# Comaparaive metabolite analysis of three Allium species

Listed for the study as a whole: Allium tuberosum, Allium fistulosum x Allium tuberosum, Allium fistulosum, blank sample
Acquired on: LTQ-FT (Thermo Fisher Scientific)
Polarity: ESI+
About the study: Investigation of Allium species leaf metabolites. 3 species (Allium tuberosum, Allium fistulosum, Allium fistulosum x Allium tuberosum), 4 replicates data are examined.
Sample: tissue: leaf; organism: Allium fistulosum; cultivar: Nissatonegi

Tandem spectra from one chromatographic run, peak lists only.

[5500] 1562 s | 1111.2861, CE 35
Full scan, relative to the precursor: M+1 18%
* 466.4405/167
* 508.1940/60
* 563.4807/333
* 565.4148/355
* 657.8040/133
* 875.5129/119
* 918.7539/166
* 936.8107/190
* 975.9596/590
* 991.1794/112
* 1047.2808/278
* 1048.8284/435
* 1051.2456/311
* 1052.6608/1000
* 1075.3584/166
* 1092.3669/251
* 1093.2583/414
* 1094.5111/584

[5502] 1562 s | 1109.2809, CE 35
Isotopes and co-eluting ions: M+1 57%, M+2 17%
* 727.9092/63
* 768.5812/93
* 805.2271/66
* 980.8209/482
* 1050.5577/200
* 1051.5537/1000
* 1077.7085/63
* 1091.7382/164
* 1094.7754/68

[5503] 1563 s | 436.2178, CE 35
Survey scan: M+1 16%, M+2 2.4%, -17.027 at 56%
* 135.1675/446
* 153.1530/491
* 195.0567/552
* 205.0295/144
* 217.2707/80
* 231.2065/78
* 236.2253/163
* 248.9186/80
* 261.1165/106
* 275.2670/120
* 277.1952/106
* 286.9936/289
* 289.3568/66
* 293.0882/119
* 302.1812/129
* 310.1271/100
* 325.8599/218
* 334.9929/89
* 341.0515/174
* 348.9477/141
* 350.0491/292
* 353.3004/73
* 359.1714/97
* 361.8489/183
* 365.1579/124
* 375.3859/314
* 383.2876/847
* 389.9615/457
* 391.0887/413
* 391.8341/76
* 393.2082/92
* 401.1887/795
* 404.1192/169
* 415.9046/430
* 418.4241/1000
* 420.3174/263

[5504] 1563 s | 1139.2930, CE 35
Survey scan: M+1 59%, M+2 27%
* 879.4939/21
* 1010.6536/27
* 1081.6089/1000
* 1111.7667/32
* 1121.5762/298

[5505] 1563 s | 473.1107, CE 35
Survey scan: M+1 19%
* 267.0214/100
* 279.1241/23
* 309.0847/29
* 339.0046/25
* 369.0642/55
* 387.0572/959
* 411.0423/72
* 428.9949/1000
* 455.0278/21

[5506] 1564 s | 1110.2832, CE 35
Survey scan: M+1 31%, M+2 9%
* 624.4265/191
* 682.3203/302
* 789.2236/35
* 795.4413/396
* 817.0771/171
* 847.7087/90
* 880.1805/68
* 885.3208/91
* 929.4595/51
* 937.0809/29
* 940.3521/114
* 951.7354/133
* 952.7185/41
* 980.9902/342
* 987.9282/247
* 1020.6050/237
* 1023.1404/101
* 1024.1394/81
* 1051.4753/540
* 1052.9365/1000
* 1065.4307/413
* 1082.9972/75
* 1091.4365/255
* 1092.5591/137

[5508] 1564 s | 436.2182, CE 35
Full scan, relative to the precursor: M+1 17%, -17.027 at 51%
* 127.0031/52
* 145.1195/21
* 153.1329/510
* 172.8289/81
* 219.2492/35
* 231.0061/328
* 248.9212/250
* 259.0988/41
* 261.2185/82
* 276.8492/375
* 321.1952/78
* 324.8743/21
* 339.2201/23
* 361.3826/31
* 365.0644/157
* 383.1924/432
* 390.9484/85
* 392.1292/44
* 392.9917/20
* 394.9951/29
* 396.3290/27
* 400.9977/1000
* 411.2375/34
* 414.7619/25
* 418.4721/476
* 419.3307/51
* 420.0620/25

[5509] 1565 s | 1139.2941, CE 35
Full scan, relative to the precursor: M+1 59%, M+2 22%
* 914.6349/21
* 1010.6782/30
* 1053.5477/44
* 1081.6418/1000
* 1121.6276/419

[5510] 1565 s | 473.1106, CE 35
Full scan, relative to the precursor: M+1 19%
* 267.1570/103
* 309.0576/25
* 369.0757/56
* 387.0432/876
* 411.0763/71
* 429.0105/1000
* 454.9915/27

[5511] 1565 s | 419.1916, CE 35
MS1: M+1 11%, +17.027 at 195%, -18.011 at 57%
* 129.9710/107
* 152.9494/38
* 243.1721/44
* 254.9605/82
* 257.1450/30
* 301.0982/171
* 317.2599/72
* 319.3255/26
* 329.1259/38
* 330.0330/26
* 331.0747/172
* 337.6676/51
* 340.0307/91
* 343.0215/30
* 357.1958/38
* 357.9803/95
* 359.3256/312
* 373.3653/45
* 378.2025/1000
* 386.8176/276
* 391.1226/50
* 391.9249/40
* 392.8784/52
* 396.3047/218
* 400.4464/258
* 403.0898/374
* 407.2667/127
* 408.0573/175

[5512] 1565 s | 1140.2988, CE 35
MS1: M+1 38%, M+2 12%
* 1010.6238/53
* 1011.6548/23
* 1053.9302/26
* 1081.6320/1000
* 1082.6503/498
* 1111.6378/72
* 1121.5774/452
* 1122.5757/282

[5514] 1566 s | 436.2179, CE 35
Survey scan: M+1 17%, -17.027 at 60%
* 127.1401/29
* 135.1559/255
* 144.8489/39
* 153.1917/835
* 173.1082/56
* 212.9653/22
* 214.1160/44
* 230.9572/203
* 246.9990/41
* 248.9191/328
* 261.1556/35
* 276.8524/334
* 337.2081/37
* 356.2371/39
* 365.0828/224
* 383.1400/855
* 390.0688/22
* 391.0350/33
* 400.4691/199
* 401.1950/1000
* 404.1952/21
* 418.1689/245
* 418.9563/186
* 422.1966/36

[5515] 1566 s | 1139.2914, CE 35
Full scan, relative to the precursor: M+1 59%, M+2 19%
* 1010.6357/31
* 1081.6477/1000
* 1093.7124/22
* 1111.6438/25
* 1121.6868/356

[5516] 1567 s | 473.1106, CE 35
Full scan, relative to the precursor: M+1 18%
* 267.1265/99
* 279.1362/20
* 308.8758/26
* 369.0060/49
* 387.0872/892
* 411.0929/54
* 429.0056/1000
* 454.8911/25

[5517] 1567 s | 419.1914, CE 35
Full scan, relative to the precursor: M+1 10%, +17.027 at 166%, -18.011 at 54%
* 128.0200/37
* 130.0692/65
* 132.9083/28
* 155.0944/74
* 240.9975/49
* 255.0095/59
* 269.8216/67
* 288.1965/179
* 295.0132/47
* 297.0912/116
* 299.0456/30
* 300.3499/32
* 313.3668/132
* 319.1935/138
* 327.9644/83
* 333.0453/39
* 358.8542/398
* 361.7600/55
* 367.7196/139
* 373.3001/98
* 374.3163/189
* 375.3816/193
* 378.1396/1000
* 387.2140/28
* 389.4602/138
* 391.1211/301
* 392.1776/116
* 395.3037/43
* 396.1608/135
* 397.1950/130
* 398.2551/64
* 401.2462/326
* 402.8749/304
* 403.8512/99
* 407.0355/32
* 408.2321/47

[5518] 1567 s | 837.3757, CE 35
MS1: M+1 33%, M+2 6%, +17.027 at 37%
* 318.2672/69
* 396.2125/117
* 410.2913/76
* 474.2142/81
* 475.4023/259
* 507.0895/82
* 514.1331/141
* 526.4847/429
* 566.4872/89
* 583.5901/543
* 584.4348/170
* 611.5717/88
* 621.5822/73
* 628.9802/139
* 643.2127/111
* 675.0239/149
* 679.2688/134
* 680.6111/552
* 689.9335/124
* 698.1054/555
* 706.5148/357
* 709.0894/91
* 717.9010/173
* 742.4201/325
* 754.4526/152
* 762.8834/180
* 765.0334/97
* 785.1320/321
* 787.7372/215
* 795.9294/217
* 797.0229/291
* 804.7975/174
* 805.5482/165
* 808.6813/144
* 818.7459/174
* 819.5729/1000

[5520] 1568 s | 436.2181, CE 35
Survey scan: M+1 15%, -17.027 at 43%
* 126.9564/52
* 135.1513/225
* 170.8944/33
* 173.0487/97
* 189.1691/39
* 195.1677/41
* 230.9736/449
* 233.0904/39
* 248.8050/380
* 259.0723/75
* 261.1293/148
* 266.2095/35
* 276.9271/455
* 288.9906/32
* 321.1543/40
* 339.2154/44
* 340.8220/86
* 346.8185/74
* 356.3316/130
* 365.0903/226
* 373.4612/146
* 382.4415/49
* 383.0928/617
* 389.7446/37
* 391.0571/88
* 392.0379/33
* 400.4622/853
* 401.1890/1000
* 404.3650/53
* 417.7605/269
* 418.8680/204
* 420.2202/55
* 421.0939/57
* 422.7778/125
* 423.4811/65
* 428.9138/138

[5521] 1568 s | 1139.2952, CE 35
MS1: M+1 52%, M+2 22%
* 879.5044/23
* 914.5809/26
* 1010.4713/50
* 1053.7261/30
* 1081.6310/1000
* 1111.5801/51
* 1121.6357/345

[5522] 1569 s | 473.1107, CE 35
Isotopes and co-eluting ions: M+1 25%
* 267.1339/101
* 309.0715/28
* 369.0209/48
* 387.0263/852
* 411.0759/68
* 428.9444/1000

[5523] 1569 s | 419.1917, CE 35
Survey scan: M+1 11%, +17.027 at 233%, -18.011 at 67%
* 281.2355/125
* 299.2411/78
* 302.0562/37
* 306.9583/35
* 308.3141/24
* 311.7874/35
* 323.3402/33
* 328.3147/78
* 329.7637/68
* 331.0118/89
* 336.9747/96
* 343.3766/38
* 344.2845/57
* 346.6674/35
* 350.7695/63
* 372.8213/80
* 373.9889/45
* 375.1636/59
* 376.2610/163
* 378.2003/1000
* 381.9198/30
* 386.9719/268
* 391.2009/76
* 392.0935/46
* 394.0402/57
* 396.1031/121
* 396.9890/20
* 401.1468/130
* 403.0349/132
* 403.8263/197
* 404.6608/27
* 407.0170/114
* 417.1788/73

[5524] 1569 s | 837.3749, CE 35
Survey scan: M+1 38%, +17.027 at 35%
* 421.1898/96
* 475.1406/172
* 497.1880/122
* 516.8991/97
* 534.8615/96
* 556.2331/158
* 566.3973/123
* 575.6906/109
* 583.3437/1000
* 606.5714/91
* 609.5335/171
* 636.1180/145
* 639.8555/105
* 645.0477/185
* 662.2095/155
* 675.1480/225
* 676.5231/167
* 680.2915/656
* 693.0724/92
* 694.0641/102
* 698.3505/145
* 706.9652/227
* 719.3223/115
* 743.5378/166
* 768.6647/174
* 778.4127/270
* 786.6583/176
* 795.5035/121
* 798.4122/411
* 803.4393/240
* 809.3796/291
* 813.3331/324
* 818.6104/242
* 819.3125/360
* 820.3957/302
* 822.7969/316

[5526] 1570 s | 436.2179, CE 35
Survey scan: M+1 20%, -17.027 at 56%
* 192.2073/170
* 195.1168/1000
* 213.0959/218
* 224.1671/270
* 235.2420/135
* 269.0585/207
* 282.1961/146
* 291.9802/220
* 302.1302/176
* 305.0335/176
* 322.3429/169
* 329.8361/162
* 333.2978/133
* 340.9959/299
* 347.1251/168
* 355.8801/699
* 357.8544/111
* 358.9401/305
* 365.2283/253
* 370.9415/129
* 381.0645/214
* 390.4036/261
* 391.1494/199
* 397.9669/233
* 398.8316/274
* 399.8291/402
* 404.2102/558
* 405.2287/337
* 409.3020/280
* 411.0664/113
* 412.3870/249
* 418.2005/721
* 419.0451/543
* 420.0763/112
* 420.9978/311
* 431.7723/164

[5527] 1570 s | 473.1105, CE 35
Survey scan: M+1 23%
* 267.1167/108
* 309.0425/29
* 369.0053/52
* 385.1307/24
* 387.0399/828
* 411.0611/68
* 428.9223/1000

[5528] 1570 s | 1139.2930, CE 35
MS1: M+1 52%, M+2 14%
* 914.4594/28
* 1010.3367/79
* 1053.4780/50
* 1081.1248/62
* 1081.7285/1000
* 1111.6960/52
* 1120.9906/21
* 1121.6489/408

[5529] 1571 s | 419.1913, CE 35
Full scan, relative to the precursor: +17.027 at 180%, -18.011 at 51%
* 255.2115/40
* 261.0172/29
* 274.9672/21
* 281.0485/28
* 284.1570/26
* 288.2962/105
* 315.2751/23
* 325.3461/31
* 330.2499/61
* 338.9706/30
* 346.9697/57
* 369.2245/37
* 372.8725/162
* 373.8644/147
* 375.1787/48
* 378.2506/1000
* 379.1385/20
* 382.1411/107
* 387.1497/53
* 389.4505/98
* 391.0159/42
* 396.2867/281
* 397.7285/101
* 398.4088/65
* 400.8239/157
* 402.8910/156
* 404.8853/104
* 406.3217/46
* 407.4909/164
* 408.7252/23
* 410.4589/91

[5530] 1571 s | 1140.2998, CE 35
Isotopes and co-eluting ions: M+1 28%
* 914.6302/28
* 982.5728/22
* 1010.6550/20
* 1011.6515/58
* 1053.7755/29
* 1054.6980/34
* 1081.5505/1000
* 1082.7271/538
* 1111.8475/30
* 1112.7223/25
* 1121.6566/391
* 1122.7384/211

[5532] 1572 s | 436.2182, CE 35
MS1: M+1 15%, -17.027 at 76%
* 192.1346/118
* 195.0016/631
* 241.0884/82
* 254.0973/85
* 263.1006/87
* 264.7951/83
* 279.0974/70
* 294.0258/79
* 306.3196/102
* 307.7723/198
* 338.0867/134
* 341.1571/338
* 346.3914/147
* 347.0060/198
* 350.3414/79
* 355.9134/118
* 362.4266/78
* 363.2864/74
* 373.0482/90
* 376.0135/163
* 381.0746/243
* 385.9782/131
* 389.8201/84
* 390.9007/217
* 395.1888/114
* 404.2281/611
* 405.2453/80
* 407.2439/90
* 408.1721/92
* 415.7427/101
* 417.1189/233
* 418.1763/1000
* 420.3094/406
* 420.9637/133
* 424.9743/75
* 427.0360/274

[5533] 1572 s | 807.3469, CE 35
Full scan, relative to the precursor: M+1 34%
* 480.0264/43
* 492.1160/232
* 595.2132/22
* 613.1693/206
* 627.4362/23
* 645.0798/1000
* 775.1450/236
* 789.2634/22

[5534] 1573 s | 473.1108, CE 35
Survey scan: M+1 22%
* 267.1085/116
* 279.1022/27
* 309.0910/33
* 369.0779/53
* 385.0507/62
* 387.0557/928
* 411.0207/89
* 428.9972/1000
* 455.1206/25
* 457.1613/34

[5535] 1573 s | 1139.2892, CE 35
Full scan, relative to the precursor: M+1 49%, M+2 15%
* 879.6034/36
* 1010.6166/43
* 1053.6516/34
* 1081.0706/72
* 1081.6821/1000
* 1111.7815/26
* 1121.7378/471
